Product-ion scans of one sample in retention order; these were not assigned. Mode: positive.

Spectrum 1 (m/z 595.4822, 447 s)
S (over 25%) at m/z 59.063 595.484.
M (5 to 25%) at m/z 59.071 226.141 369.350.
W (up to 5%) at m/z 147.115 226.165 383.322 578.463.

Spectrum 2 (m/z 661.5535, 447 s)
S (over 25%) at m/z 383.330 644.535 661.558.
M (5 to 25%) at m/z 293.209 337.270 338.277 364.292 369.352 369.365 626.517.
W (up to 5%) at m/z 133.104 187.146 247.235 269.239 290.250 314.271 336.263 337.291 338.267 345.294 363.292 370.360 385.336 398.387 583.481 643.513.

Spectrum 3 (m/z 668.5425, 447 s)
S (over 25%) at m/z 549.490 668.543.
M (5 to 25%) at m/z 369.264 369.350 370.359 395.281 397.292 423.309.
W (up to 5%) at m/z 651.499.

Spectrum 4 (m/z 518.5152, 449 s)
S (over 25%) at m/z 151.096 518.513.
M (5 to 25%) at m/z 89.060 333.296 371.363 501.475.
W (up to 5%) at m/z 133.088 280.260 311.267 385.396 421.355 429.360 438.374 501.419 501.446.

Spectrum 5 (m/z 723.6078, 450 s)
S (over 25%) at m/z 367.335 368.340 369.349 370.353 576.506.
M (5 to 25%) at m/z 339.295 371.360 383.332 384.328 385.346 386.359 548.474 562.505 575.501 582.541 602.513 670.561 688.575 705.592.
W (up to 5%) at m/z 337.233 478.358 580.545 581.553 706.555 706.580.

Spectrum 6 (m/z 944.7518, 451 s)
S (over 25%) at m/z 891.700 909.709 944.746.
M (5 to 25%) at m/z 573.487 615.496 627.459 809.628 927.717.
W (up to 5%) at m/z 277.217 293.207 545.375 575.492 575.512 589.479 599.504 609.450 631.489 653.483 769.595 787.608 791.617 795.621 827.631 873.677 873.701 875.710 884.648 926.723.

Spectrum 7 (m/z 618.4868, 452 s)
S (over 25%) at m/z 369.349 618.488.
M (5 to 25%) at m/z 250.142.
W (up to 5%) at m/z 135.117 147.116 149.132 161.095 161.131 233.225 243.212 600.491.

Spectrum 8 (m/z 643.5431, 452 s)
S (over 25%) at m/z 369.348 370.353 625.569.
M (5 to 25%) at m/z 137.130 203.186 233.232 312.235 315.285 369.330 625.516.

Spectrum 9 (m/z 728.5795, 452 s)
S (over 25%) at m/z 369.352 728.577.
M (5 to 25%) at m/z 549.486.
W (up to 5%) at m/z 161.129 233.227 287.276 325.208 359.238 367.339 370.353 381.352 397.375 437.316 439.316 675.553 693.557 710.564 711.578.

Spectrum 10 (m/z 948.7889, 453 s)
S (over 25%) at m/z 895.735 913.711.
M (5 to 25%) at m/z 549.482 575.497 587.464 601.519 603.531 611.465 613.487 615.494 629.481 630.479 631.476 633.496 773.626 781.630 795.647 813.659 877.723 930.697 931.680 931.708.
W (up to 5%) at m/z 755.611 771.609 867.710.

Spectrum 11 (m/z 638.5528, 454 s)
S (over 25%) at m/z 88.113 369.351.
M (5 to 25%) at m/z 147.118 311.298 339.289 371.360 383.367 397.383 603.505 621.310 621.487.
W (up to 5%) at m/z 251.118 259.249 283.277.

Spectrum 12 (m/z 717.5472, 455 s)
S (over 25%) at m/z 717.553.
M (5 to 25%) at m/z 349.201 369.352 370.357.
W (up to 5%) at m/z 149.134 161.131 184.073 243.208 313.187 330.203 331.193 333.211 348.215 524.471 582.500 664.580 699.544 699.577 715.221.

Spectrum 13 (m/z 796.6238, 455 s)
S (over 25%) at m/z 796.622.
M (5 to 25%) at m/z 369.350 397.383 575.504 761.595.
W (up to 5%) at m/z 184.073 315.196 335.220 367.341 437.288 439.316 463.304 465.320 465.344 523.372 577.512 603.525 616.607 657.560 683.529 701.547 718.546 719.542 736.583 743.573 778.639 779.581 779.617.

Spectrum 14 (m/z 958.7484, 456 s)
S (over 25%) at m/z 369.352 549.485 575.500 905.684 923.692 941.707.
M (5 to 25%) at m/z 183.103 551.441 568.473 573.486 577.524 589.481 599.515 601.513 641.451 643.459 649.449 663.459 667.458 685.479 785.591 887.669 891.713 898.682 940.704 941.635.
W (up to 5%) at m/z 337.278 661.461.

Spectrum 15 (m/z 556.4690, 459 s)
S (over 25%) at m/z 369.351 397.383 556.468.
M (5 to 25%) at m/z 243.210 539.449.
W (up to 5%) at m/z 151.076 371.372 539.427.

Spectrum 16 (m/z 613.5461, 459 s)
S (over 25%) at m/z 578.512 613.547.
M (5 to 25%) at m/z 314.276 315.280 338.277 339.280 340.284 576.512.
W (up to 5%) at m/z 313.272 316.285.

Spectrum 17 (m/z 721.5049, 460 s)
S (over 25%) at m/z 721.506.
M (5 to 25%) at m/z 369.350 370.356.
W (up to 5%) at m/z 59.063 299.205 317.211 335.223 353.232 367.333 371.358 384.336 421.292 422.295 423.313 424.316 576.498 580.538 602.523 668.546 686.554 703.577 704.562 719.172.

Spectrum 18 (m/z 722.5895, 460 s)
S (over 25%) at m/z 369.353 575.501 669.559 687.569 722.585.
M (5 to 25%) at m/z 59.063 301.216 367.337 370.355 371.360 425.327 449.327 705.572.
W (up to 5%) at m/z 313.275 319.231 337.272 451.339 581.538.

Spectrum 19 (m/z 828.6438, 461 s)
S (over 25%) at m/z 666.639 828.651.
M (5 to 25%) at m/z 184.074 648.629.
W (up to 5%) at m/z 369.350 531.366 555.372 601.517 649.515 810.676.

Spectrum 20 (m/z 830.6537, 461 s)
S (over 25%) at m/z 830.646.
M (5 to 25%) at m/z 533.380 557.384 575.506 650.634 668.649 813.625.
W (up to 5%) at m/z 184.071 369.354 531.367 539.377 559.423 577.518 601.516 603.529 649.641 651.518 663.455 666.625 667.645 717.550 770.614 772.610 772.664 777.580 795.610 812.647 813.588.

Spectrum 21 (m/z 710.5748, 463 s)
S (over 25%) at m/z 369.351 710.582.
M (5 to 25%) at m/z 307.190 325.198 437.325 439.340 465.356 549.485 577.503 675.533 693.536.
W (up to 5%) at m/z 289.180.

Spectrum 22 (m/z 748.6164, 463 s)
S (over 25%) at m/z 748.617.
M (5 to 25%) at m/z 184.073 601.519.
W (up to 5%) at m/z 263.237 339.287 369.352 370.355 383.361 449.330 450.329 451.343 474.330 475.342 477.365 489.360 575.502 576.502 577.509 577.531 607.555 619.516 688.510 695.584 713.563 730.570 730.608 731.558 731.595.

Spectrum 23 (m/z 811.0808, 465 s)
S (over 25%) at m/z 184.073 627.585 751.577.
M (5 to 25%) at m/z 369.351 477.322 513.353 575.500 577.510 750.580 790.630 793.607 794.608 802.051 811.071.
W (up to 5%) at m/z 185.077 537.378 578.536 626.596 775.596 791.615 793.639.

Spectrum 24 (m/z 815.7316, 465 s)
S (over 25%) at m/z 184.073 185.076.
M (5 to 25%) at m/z 186.077 797.677 813.068.

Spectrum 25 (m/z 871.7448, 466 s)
S (over 25%) at m/z 813.681.
M (5 to 25%) at m/z 184.072.

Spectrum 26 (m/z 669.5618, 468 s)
S (over 25%) at m/z 369.351 669.554.
M (5 to 25%) at m/z 301.216.
W (up to 5%) at m/z 161.132 367.335.

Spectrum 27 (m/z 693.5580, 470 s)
S (over 25%) at m/z 369.351 693.552.
M (5 to 25%) at m/z 325.217 367.337 370.354 675.546 676.529.
W (up to 5%) at m/z 257.218 307.192 601.518.

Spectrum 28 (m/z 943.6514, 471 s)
S (over 25%) at m/z 219.174 799.508 908.700 943.643.
M (5 to 25%) at m/z 307.117 346.174 362.170 525.277 532.205 564.344 575.508 576.504 580.332 608.368 632.337 652.464 684.389 688.396 740.423 742.443 743.445 746.548 782.522 812.506 826.533 890.690 926.713.
W (up to 5%) at m/z 320.124.

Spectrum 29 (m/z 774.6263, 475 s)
S (over 25%) at m/z 477.355 501.356 757.596 774.622.
M (5 to 25%) at m/z 184.073 369.352 503.372 575.501.
W (up to 5%) at m/z 313.277 337.272 475.339.

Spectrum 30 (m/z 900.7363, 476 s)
S (over 25%) at m/z 589.480 813.681 865.689 883.700.
M (5 to 25%) at m/z 184.074 277.214 549.486 571.470 577.519 585.449 587.466 603.533 611.463 627.464 741.571 842.671 847.679.
W (up to 5%) at m/z 575.501 603.467 882.692.

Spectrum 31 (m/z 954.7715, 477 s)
S (over 25%) at m/z 901.725 919.733.
W (up to 5%) at m/z 575.498 619.471.

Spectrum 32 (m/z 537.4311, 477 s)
S (over 25%) at m/z 369.349 537.436.
M (5 to 25%) at m/z 151.071 169.089 281.059 301.303 370.347 463.476.

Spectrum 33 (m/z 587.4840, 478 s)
S (over 25%) at m/z 552.506.
M (5 to 25%) at m/z 313.272 314.278 369.352 587.479.
W (up to 5%) at m/z 570.519.

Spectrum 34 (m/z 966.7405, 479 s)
S (over 25%) at m/z 966.735.
M (5 to 25%) at m/z 575.502 693.469 931.699 949.717.
W (up to 5%) at m/z 313.272 339.197 369.349 573.488 599.497 601.514 645.480 651.457 667.464 669.471 675.459 913.690 913.740 948.716.

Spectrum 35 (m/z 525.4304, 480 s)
S (over 25%) at m/z 369.350 508.527.
M (5 to 25%) at m/z 141.131 184.073 185.073 385.352 508.498.

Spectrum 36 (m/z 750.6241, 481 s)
S (over 25%) at m/z 369.351 750.618.
M (5 to 25%) at m/z 383.368 451.335 453.357 477.356 575.503 603.538.
W (up to 5%) at m/z 370.353 397.377 450.331 463.336 465.349 476.336 479.375 505.392 579.518 589.514 690.542 697.586 715.530 715.563 715.594 733.567 733.601.

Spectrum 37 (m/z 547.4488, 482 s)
S (over 25%) at m/z 547.448.
M (5 to 25%) at m/z 151.093 369.352.
W (up to 5%) at m/z 89.063 117.065 133.085 152.104 179.104 179.113 193.124 215.183 259.165 301.289 305.143 339.236 355.346 367.346 369.381 530.464 530.531.

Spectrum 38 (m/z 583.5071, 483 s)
S (over 25%) at m/z 369.347 370.356.
M (5 to 25%) at m/z 161.130 287.271 523.452 566.545 583.509.
W (up to 5%) at m/z 282.271.

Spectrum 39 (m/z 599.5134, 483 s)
S (over 25%) at m/z 599.507.
M (5 to 25%) at m/z 59.062 231.101 369.347.
W (up to 5%) at m/z 161.132 313.283 370.346 370.362.

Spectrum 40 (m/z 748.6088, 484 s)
S (over 25%) at m/z 449.325 475.339 577.516 748.604.
M (5 to 25%) at m/z 369.349 370.357 395.367 397.378 695.570 713.581 731.581.
W (up to 5%) at m/z 313.274 339.288 371.356 447.305 451.343 603.530 629.552 688.517.

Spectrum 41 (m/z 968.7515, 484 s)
S (over 25%) at m/z 575.500 968.750.
M (5 to 25%) at m/z 915.704 933.707 951.729.
W (up to 5%) at m/z 573.492 577.517 599.501 601.517 651.455 653.483 669.470 671.483 677.476 695.485 897.704.

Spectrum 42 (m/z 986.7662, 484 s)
S (over 25%) at m/z 986.762.
M (5 to 25%) at m/z 577.515 933.717 951.722.
W (up to 5%) at m/z 313.268 339.290 369.353 575.503 576.505 601.514 603.515 603.537 637.465 649.486 651.453 669.482 671.474 677.473 687.478 695.485 769.599 891.709 915.719 968.745 969.717 969.747 969.772 983.637.

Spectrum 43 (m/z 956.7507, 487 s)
S (over 25%) at m/z 903.742 921.744.
M (5 to 25%) at m/z 575.499 577.512 647.502 939.716.

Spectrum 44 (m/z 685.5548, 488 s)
S (over 25%) at m/z 317.210 369.352 685.555.
M (5 to 25%) at m/z 341.016 342.017 355.070 356.071 429.089 430.089 535.413.
W (up to 5%) at m/z 161.133.

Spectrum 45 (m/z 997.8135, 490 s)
S (over 25%) at m/z 603.534 604.536 944.739 962.739 980.727.
M (5 to 25%) at m/z 307.223 369.347 575.505 576.509 601.512 602.520 655.486 656.490 662.482 671.498 672.488 679.479 680.507 706.528 926.730 937.705 939.704 979.736 980.782.
W (up to 5%) at m/z 574.495 628.517 671.479 886.710.

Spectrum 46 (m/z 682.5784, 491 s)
S (over 25%) at m/z 369.351.
M (5 to 25%) at m/z 261.181 279.200 647.534 665.465 682.583.
W (up to 5%) at m/z 367.328 665.552.

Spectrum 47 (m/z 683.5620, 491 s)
S (over 25%) at m/z 369.349 370.357 383.366 683.571.
M (5 to 25%) at m/z 147.115 161.133 243.214 261.189 279.188 301.217 355.061 367.333 648.540 666.451.
W (up to 5%) at m/z 149.134 175.151 201.159 233.223 247.244 257.225 262.187 301.296 315.185 315.197 368.335 429.070 586.456 665.618.

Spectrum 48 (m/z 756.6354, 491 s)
S (over 25%) at m/z 577.516.
M (5 to 25%) at m/z 369.350 423.311.
W (up to 5%) at m/z 370.352 371.358.

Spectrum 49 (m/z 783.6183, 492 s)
S (over 25%) at m/z 604.536.
M (5 to 25%) at m/z 369.351 370.354 397.385 398.387 603.534.
W (up to 5%) at m/z 424.312 527.372 575.500 748.595.

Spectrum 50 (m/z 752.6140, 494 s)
S (over 25%) at m/z 369.352 383.368 752.619.
M (5 to 25%) at m/z 453.362 479.376 577.516.
W (up to 5%) at m/z 135.116 147.117 161.132 243.211 317.212 335.221 370.354 397.385 398.385 399.394 479.331 493.387 563.507 717.572 717.599.

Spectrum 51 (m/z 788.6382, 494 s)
S (over 25%) at m/z 489.356 771.613 788.627.
M (5 to 25%) at m/z 184.074 603.535.
W (up to 5%) at m/z 339.288 487.336 491.373 515.374 563.507 577.510.

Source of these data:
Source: Rattus norvegicus
Study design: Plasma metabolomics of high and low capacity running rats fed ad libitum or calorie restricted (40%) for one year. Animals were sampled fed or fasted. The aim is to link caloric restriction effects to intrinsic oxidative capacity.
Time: 52 weeks of diet
Material: plasma
Feeding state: Fast
Method: reversed phase LC-QTOF
Genotype: low capacity runner
Treatment: ad libitum feeding
Study: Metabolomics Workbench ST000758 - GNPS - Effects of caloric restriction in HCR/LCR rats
